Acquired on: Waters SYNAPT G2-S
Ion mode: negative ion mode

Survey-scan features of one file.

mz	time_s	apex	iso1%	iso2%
131.035	151	4.7e2	-	-
257.102	151	2.6e2	-	-
212.482	151	2.3e2	-	-
699.092	152	2.2e3	-	-
885.176	152	1.6e3	-	-
290.105	152	1.6e3	-	-
337.037	152	1.5e3	35	-
371.132	152	1.3e3	-	-
279.017	152	9.2e2	-	-
144.045	152	8.9e2	-	-
195.102	152	8.8e2	-	-
212.246	152	3.2e2	-	-
245.548	152	3.0e2	-	-
471.159	153	3.2e3	-	-
347.132	153	1.7e3	-	-
318.100	153	1.0e3	-	-
379.210	153	8.6e2	-	-
127.076	153	8.3e2	-	-
235.118	153	5.5e2	-	-
171.065	153	5.0e2	-	-
289.164	153	4.9e2	-	-
301.128	153	4.9e2	-	-
212.448	153	4.1e2	-	-
243.032	153	3.8e2	-	-
147.045	153	3.6e2	-	-
637.097	153	3.4e2	-	-
233.012	153	3.3e2	-	-
124.040	154	2.1e3	-	-
403.158	154	1.2e3	-	-
202.108	154	1.1e3	-	-
334.131	154	1.1e3	-	-
447.994	154	9.3e2	-	-
164.071	154	6.2e2	-	-
212.429	154	4.1e2	-	-
270.005	154	3.6e2	-	-
212.468	154	2.9e2	-	-
288.090	154	2.9e2	-	-
245.502	154	2.4e2	-	-
294.097	156	1.7e3	-	-
399.128	156	1.0e3	-	-
295.011	156	8.7e2	-	-
287.055	156	7.1e2	-	-
343.136	156	6.9e2	-	-
364.958	156	5.4e2	-	-
428.041	156	4.4e2	-	-
259.061	156	4.2e2	-	-
373.146	156	3.9e2	-	-
375.165	156	3.8e2	-	-
407.188	156	3.7e2	-	-
345.117	156	2.4e2	-	-
130.998	157	1.9e3	-	-
103.004	157	1.6e3	-	-
285.169	157	1.5e3	-	-
317.123	157	1.5e3	-	-
275.022	157	1.5e3	-	-
332.116	157	1.4e3	-	-
292.120	157	1.4e3	-	-
488.024	157	1.1e3	-	-
387.127	157	7.0e2	-	-
501.982	157	6.8e2	-	-
399.035	157	6.7e2	-	-
419.187	157	6.6e2	-	-
328.964	157	6.2e2	-	-
174.956	157	5.1e2	-	-
204.030	157	4.0e2	-	-
429.044	157	3.7e2	-	-
249.007	157	3.6e2	-	-
349.149	158	1.8e3	-	-
263.112	158	1.5e3	-	-
337.146	158	1.1e3	-	-
488.152	158	8.1e2	-	-
289.081	158	7.2e2	-	-
398.029	158	5.6e2	-	-
209.081	158	5.3e2	-	-
308.117	158	3.4e2	-	-
289.201	158	2.5e2	-	-
107.050	159	2.8e3	-	-
151.040	159	2.0e3	-	-
498.197	159	1.5e3	-	-
377.179	159	1.2e3	-	-
590.277	159	9.6e2	-	-
331.950	159	8.0e2	-	-
461.105	159	6.1e2	-	-
299.148	159	3.2e2	-	-
239.996	159	2.5e2	-	-
363.127	160	3.3e3	19	-
309.099	160	2.1e3	-	-
431.189	160	1.3e3	-	-
367.010	160	1.2e3	27	-
264.088	160	1.1e3	-	-
225.076	160	8.4e2	-	-
447.088	160	8.3e2	-	-
346.125	160	7.0e2	-	-
669.195	160	6.1e2	-	-
383.131	160	4.8e2	-	-
433.202	160	4.4e2	-	-
200.986	160	3.1e2	-	-
177.056	160	3.1e2	-	-
153.092	160	3.0e2	-	-
301.084	160	3.0e2	-	-
389.178	160	2.7e2	-	-
266.050	160	2.6e2	-	-
681.124	160	2.5e2	-	-
397.148	161	2.8e3	19	-
440.058	161	1.7e3	-	-
358.125	161	1.4e3	-	-
378.156	161	1.1e3	-	-
625.135	161	9.5e2	33	-
419.130	161	8.7e2	-	-
245.139	161	8.5e2	-	-
220.000	161	8.1e2	-	-
299.160	161	6.0e2	-	-
287.150	161	5.6e2	-	-
197.081	161	4.9e2	-	-
370.119	161	4.2e2	-	-
651.115	161	3.3e2	-	-
427.062	161	3.3e2	-	-
461.237	161	3.1e2	-	-
143.071	161	3.0e2	-	-
155.108	161	2.2e2	-	-
396.166	161	2.2e2	-	-
215.092	162	2.9e3	-	-
241.107	162	2.5e3	-	-
333.154	162	2.3e3	-	-
405.079	162	2.0e3	-	-
171.102	162	1.7e3	-	-
273.170	162	6.2e2	-	-
181.087	162	4.4e2	-	-
176.028	162	3.2e2	-	-
331.174	162	2.7e2	-	-
303.109	162	2.6e2	-	-
477.135	162	2.2e2	-	-
379.195	163	2.2e3	-	-
609.176	163	9.9e2	-	-
139.040	163	7.6e2	-	-
453.103	163	6.5e2	-	-
401.140	163	6.2e2	-	-
116.050	163	5.2e2	-	-
187.097	163	4.9e2	-	-
329.121	163	3.8e2	-	-
263.088	163	3.6e2	-	-
220.999	163	2.5e2	-	-
371.132	164	3.3e3	-	-
418.204	164	1.7e3	-	-
404.192	164	1.4e3	-	-
145.066	164	1.1e3	-	-
231.123	164	8.3e2	-	-
477.173	164	6.9e2	-	-
290.106	164	6.6e2	-	-
365.083	164	5.5e2	-	-
130.966	164	2.7e2	-	-
206.081	165	3.1e3	-	-
116.035	165	1.3e3	-	-
164.072	165	1.0e3	-	-
385.110	165	9.3e2	-	-
162.022	165	8.0e2	-	-
417.074	165	7.0e2	-	-
294.083	165	6.1e2	-	-
282.132	165	6.0e2	-	-
237.079	165	5.6e2	-	-
167.071	165	4.2e2	-	-
350.128	165	3.4e2	-	-
591.280	165	3.0e2	-	-
196.007	165	2.8e2	-	-
254.048	167	3.3e3	21	-
334.131	167	3.1e3	23	-
306.136	167	2.3e3	-	-
341.123	167	1.9e3	-	-
256.118	167	1.7e3	-	-
111.081	167	1.7e3	-	-
215.128	167	7.9e2	-	-
429.210	167	6.2e2	-	-
445.203	167	5.9e2	-	-
330.100	167	4.0e2	-	-
315.143	167	3.0e2	-	-
404.174	167	2.1e2	-	-
307.138	168	3.2e3	-	-
216.027	168	2.3e3	-	-
201.113	168	1.0e3	-	-
277.997	168	6.9e2	-	-
369.114	168	6.4e2	-	-
192.066	168	5.9e2	-	-
479.113	168	2.2e2	-	-
253.059	169	2.6e3	-	-
351.026	169	2.0e3	-	-
429.173	169	1.7e3	-	-
405.173	169	1.0e3	-	-
195.065	169	1.0e3	-	-
417.104	169	9.9e2	-	-
665.164	169	9.1e2	38	-
137.024	169	8.5e2	-	-
507.100	169	4.8e2	-	-
232.977	169	2.2e2	-	-
215.092	170	1.5e3	-	-
291.134	170	1.2e3	-	-
261.132	170	8.3e2	-	-
320.116	170	7.8e2	-	-
285.133	170	7.0e2	-	-
439.157	170	5.4e2	-	-
255.065	171	3.3e3	-	-
